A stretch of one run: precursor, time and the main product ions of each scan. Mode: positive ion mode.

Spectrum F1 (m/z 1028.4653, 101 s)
"MZ","rel_int"
"214.1184","0.22"
"230.1136","1.00"
"301.1507","0.46"
"325.1501","0.32"
"440.1775","0.21"
"612.2256","0.33"
"683.2615","0.19"
"693.2839","0.23"
"700.3264","0.22"
"711.2970","0.39"
"728.3217","0.38"
"764.3220","0.23"
"782.3318","0.65"
"799.3585","0.41"

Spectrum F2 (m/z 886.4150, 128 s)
"MZ","rel_int"
"195.1128","0.05"
"227.1027","0.06"
"296.1243","0.05"
"296.1604","0.06"
"324.1555","0.27"
"409.2448","0.07"
"437.2397","0.17"
"522.2195","0.07"
"551.2823","0.08"
"573.2878","0.07"
"635.3034","0.05"
"653.3140","0.13"
"670.3409","1.00"
"671.3442","0.18"

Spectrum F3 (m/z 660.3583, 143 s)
"MZ","rel_int"
"129.1023","0.12"
"199.1805","0.11"
"201.1233","0.08"
"202.0823","0.10"
"215.1027","0.17"
"220.0928","0.14"
"228.1344","0.19"
"229.1185","0.09"
"300.1916","0.13"
"316.1503","0.09"
"328.1868","1.00"
"329.1906","0.10"
"413.2761","0.10"
"441.2710","0.08"

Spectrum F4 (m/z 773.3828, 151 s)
"MZ","rel_int"
"147.0764","0.11"
"169.1335","0.30"
"197.1284","0.31"
"244.1292","1.00"
"284.1240","0.08"
"315.1664","0.12"
"334.1396","0.09"
"344.1971","0.09"
"383.1925","0.16"
"413.2183","0.12"
"459.2237","0.37"
"502.2661","0.24"
"530.2609","0.27"
"773.3820","0.08"

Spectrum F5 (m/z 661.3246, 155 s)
"MZ","rel_int"
"129.1023","0.06"
"169.1336","0.07"
"191.0816","0.19"
"229.1547","0.05"
"233.1320","0.29"
"261.1268","0.11"
"292.1290","0.06"
"356.1276","1.00"
"357.1308","0.10"
"374.1377","0.05"
"377.2185","0.06"
"441.2169","0.29"
"469.2122","0.09"
"526.2327","0.08"

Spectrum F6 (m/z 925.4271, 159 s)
"MZ","rel_int"
"155.0814","0.05"
"225.1238","0.07"
"240.0978","0.12"
"257.1607","0.05"
"258.1087","0.09"
"288.1190","0.32"
"298.1034","0.11"
"315.1298","0.12"
"354.1653","0.11"
"482.2246","0.20"
"521.2346","0.06"
"522.2188","0.05"
"539.2460","1.00"
"540.2487","0.15"

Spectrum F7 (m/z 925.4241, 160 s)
"MZ","rel_int"
"155.0816","0.05"
"225.1233","0.05"
"240.0977","0.12"
"258.1086","0.08"
"288.1190","0.33"
"298.1033","0.13"
"315.1298","0.11"
"354.1656","0.09"
"464.2139","0.05"
"482.2244","0.18"
"521.2350","0.05"
"522.2173","0.06"
"539.2458","1.00"
"540.2487","0.12"

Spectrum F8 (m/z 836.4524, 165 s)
"MZ","rel_int"
"129.1022","0.35"
"228.1707","0.18"
"229.1546","0.05"
"301.1501","0.05"
"436.2542","0.05"
"511.2868","0.04"
"529.2979","0.12"
"533.2711","0.12"
"551.2821","0.33"
"590.2933","0.05"
"608.3034","0.15"
"818.4414","0.14"
"819.4450","0.04"
"836.4512","1.00"

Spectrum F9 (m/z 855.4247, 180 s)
"MZ","rel_int"
"116.0706","0.03"
"126.0549","0.04"
"195.1128","0.08"
"213.1233","0.39"
"310.1760","0.26"
"350.1346","0.05"
"407.2289","1.00"
"408.2321","0.11"
"447.1873","0.06"

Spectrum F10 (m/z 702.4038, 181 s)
"MZ","rel_int"
"185.1284","0.07"
"187.1076","0.11"
"213.1599","0.06"
"215.1028","0.28"
"284.1969","0.11"
"286.1397","0.08"
"312.1918","0.10"
"328.1867","0.62"
"385.2084","0.11"
"399.2239","1.00"
"400.2271","0.11"
"453.2704","0.07"
"470.2976","0.09"
"498.2924","0.28"

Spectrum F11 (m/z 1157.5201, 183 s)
"MZ","rel_int"
"256.1443","0.10"
"283.1400","0.08"
"284.1395","0.21"
"341.1610","0.11"
"396.2242","0.11"
"398.1668","0.25"
"428.1927","0.11"
"494.2234","0.06"
"511.2510","0.30"
"629.2682","0.07"
"630.2513","0.15"
"647.2783","1.00"
"648.2811","0.13"
"760.3619","0.08"

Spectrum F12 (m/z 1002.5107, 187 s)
"MZ","rel_int"
"284.1244","0.60"
"286.1398","0.71"
"302.1349","0.59"
"369.2132","0.55"
"387.1873","0.62"
"397.2083","0.79"
"454.2294","0.54"
"482.2257","0.44"
"499.2520","0.72"
"551.2461","0.54"
"569.2567","1.00"
"587.2670","0.57"
"668.3251","0.68"
"895.4495","0.45"

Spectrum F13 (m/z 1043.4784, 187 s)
"MZ","rel_int"
"256.1444","0.17"
"283.1401","0.14"
"284.1392","0.40"
"341.1609","0.13"
"396.2243","0.18"
"398.1670","0.45"
"428.1927","0.14"
"483.2561","0.12"
"494.2238","0.10"
"511.2511","0.50"
"515.2248","0.10"
"533.2353","1.00"
"534.2385","0.13"
"646.3197","0.09"

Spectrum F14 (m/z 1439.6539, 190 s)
"MZ","rel_int"
"159.9555","0.03"
"159.9626","0.04"
"283.1418","0.02"
"284.1395","0.02"
"344.1834","0.02"
"407.0050","0.02"
"440.2264","0.02"
"512.2100","0.11"
"533.2370","0.05"
"845.5081","0.02"
"928.4481","0.03"
"1352.6252","0.02"
"1421.6245","0.02"
"1439.6536","1.00"

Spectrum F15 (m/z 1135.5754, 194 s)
"MZ","rel_int"
"126.1701","0.03"
"183.1494","0.01"
"212.2214","0.01"
"229.1543","0.04"
"415.1950","0.02"
"499.2283","0.01"
"512.2099","0.14"
"530.2711","0.02"
"773.8856","0.01"
"829.7004","0.02"
"873.8792","0.01"
"1022.4851","0.02"
"1111.0928","0.01"
"1135.5732","1.00"

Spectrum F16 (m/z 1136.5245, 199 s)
"MZ","rel_int"
"284.1240","0.54"
"312.1554","0.08"
"369.2133","0.24"
"397.2082","0.69"
"429.2346","0.11"
"468.2818","0.15"
"496.2765","0.37"
"610.3190","0.14"
"625.3194","0.14"
"709.3879","0.10"
"807.4272","0.08"
"825.4353","1.00"
"826.4377","0.15"
"923.4124","0.21"

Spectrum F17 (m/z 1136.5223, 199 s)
"MZ","rel_int"
"201.1235","0.11"
"284.1242","0.48"
"369.2136","0.22"
"397.2081","0.66"
"429.2337","0.08"
"468.2815","0.14"
"496.2765","0.41"
"610.3196","0.12"
"625.3182","0.14"
"709.3896","0.11"
"807.4240","0.11"
"825.4354","1.00"
"826.4385","0.17"
"923.4131","0.26"

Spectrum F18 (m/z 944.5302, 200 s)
"MZ","rel_int"
"215.1391","1.00"
"284.1237","0.42"
"302.1346","0.31"
"316.1866","0.51"
"326.1711","0.31"
"344.1813","0.34"
"480.2453","0.61"
"498.2556","0.72"
"516.2664","0.35"
"581.2931","0.80"
"599.3034","0.55"
"611.3403","0.56"
"694.3774","0.54"
"712.3859","0.57"

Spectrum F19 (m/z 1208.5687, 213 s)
"MZ","rel_int"
"283.1401","0.03"
"302.1502","0.02"
"348.0836","0.01"
"440.2256","0.02"
"495.1804","0.02"
"512.2108","0.12"
"794.3461","0.02"
"879.4337","0.02"
"890.4047","0.02"
"907.4269","0.03"
"968.4934","0.02"
"1022.4903","0.04"
"1191.5470","0.02"
"1208.5688","1.00"

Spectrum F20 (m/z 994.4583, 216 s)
"MZ","rel_int"
"116.0706","0.14"
"230.0771","0.12"
"233.1285","0.52"
"261.1234","1.00"
"358.1358","0.20"
"359.1196","0.13"
"376.1867","0.40"
"460.1831","0.11"
"471.1502","0.10"
"488.1767","0.13"
"489.2721","0.10"
"505.2037","0.20"
"573.2662","0.12"
"619.2751","0.11"

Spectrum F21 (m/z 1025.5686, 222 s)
"MZ","rel_int"
"245.1130","0.07"
"342.1814","0.16"
"455.2651","0.23"
"472.2921","0.10"
"486.2713","0.06"
"554.3336","0.07"
"583.3240","0.68"
"584.3284","0.09"
"653.4020","0.07"
"654.3981","0.08"
"682.3925","0.29"
"781.4605","0.27"
"827.4296","1.00"
"828.4326","0.19"

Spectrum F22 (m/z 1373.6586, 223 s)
"MZ","rel_int"
"167.0816","0.10"
"212.1030","0.40"
"229.1548","1.00"
"419.1924","0.07"
"440.2504","0.50"
"498.1975","0.08"
"516.2076","0.13"
"534.2195","0.35"
"553.3336","0.10"
"605.2567","0.09"
"647.3036","0.10"
"821.3304","0.13"
"916.4047","0.12"
"934.4149","0.20"

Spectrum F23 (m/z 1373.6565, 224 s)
"MZ","rel_int"
"167.0815","0.10"
"212.1029","0.47"
"229.1547","1.00"
"440.2502","0.54"
"470.2025","0.09"
"516.2067","0.11"
"534.2190","0.39"
"553.3350","0.09"
"605.2573","0.08"
"647.3035","0.09"
"730.3395","0.07"
"821.3301","0.14"
"916.4042","0.12"
"934.4147","0.19"

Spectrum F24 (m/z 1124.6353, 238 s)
"MZ","rel_int"
"342.1812","0.16"
"344.1815","0.13"
"454.2298","0.08"
"455.2651","0.22"
"472.2917","0.09"
"486.2709","0.07"
"583.3239","0.67"
"584.3265","0.08"
"653.4018","0.07"
"682.3924","0.23"
"753.4658","0.10"
"781.4609","0.34"
"926.4979","1.00"
"927.5005","0.20"

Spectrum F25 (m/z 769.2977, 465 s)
"MZ","rel_int"
"145.0971","0.03"
"171.0764","0.04"
"325.2486","0.06"
"399.0513","0.39"
"400.0543","0.04"
"401.0669","0.04"
"427.0461","0.11"
"445.0568","1.00"
"446.0596","0.11"
"769.2979","0.14"

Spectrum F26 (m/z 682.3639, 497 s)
"MZ","rel_int"
"123.0416","0.10"
"496.2688","0.08"
"525.1796","0.21"
"527.1860","0.06"
"528.1892","0.06"
"552.3307","0.08"
"581.2432","1.00"
"582.2469","0.18"
"583.2481","0.08"
"584.2520","0.23"
"585.2545","0.08"
"608.3931","0.07"
"637.3062","0.51"
"638.3086","0.07"

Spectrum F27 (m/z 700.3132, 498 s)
"MZ","rel_int"
"659.2873","1.00"
"660.2905","0.24"
"700.3138","0.17"

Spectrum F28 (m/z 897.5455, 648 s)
"MZ","rel_int"
"226.9517","0.05"
"268.9801","0.02"
"286.9903","1.00"
"287.9937","0.05"
"305.0007","0.05"
"328.0170","0.04"
"437.2039","0.02"
"897.5438","0.37"

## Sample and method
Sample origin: Streptomyces sp.
Acquired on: Q Exactive
Study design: Culture extracts of about 100 Streptomyces strains grown on ISP-2 agar medium were profiled by untargeted LC-MS/MS to expand public MS/MS data on actinomycete natural products. The design is a survey of many strains, with no treatment comparison.
Sample: material: culture extract; time: 14 days; extract: methanol; medium: ISP-2 agar; method: C18 reversed phase, positive mode DDA, Q Exactive
Title: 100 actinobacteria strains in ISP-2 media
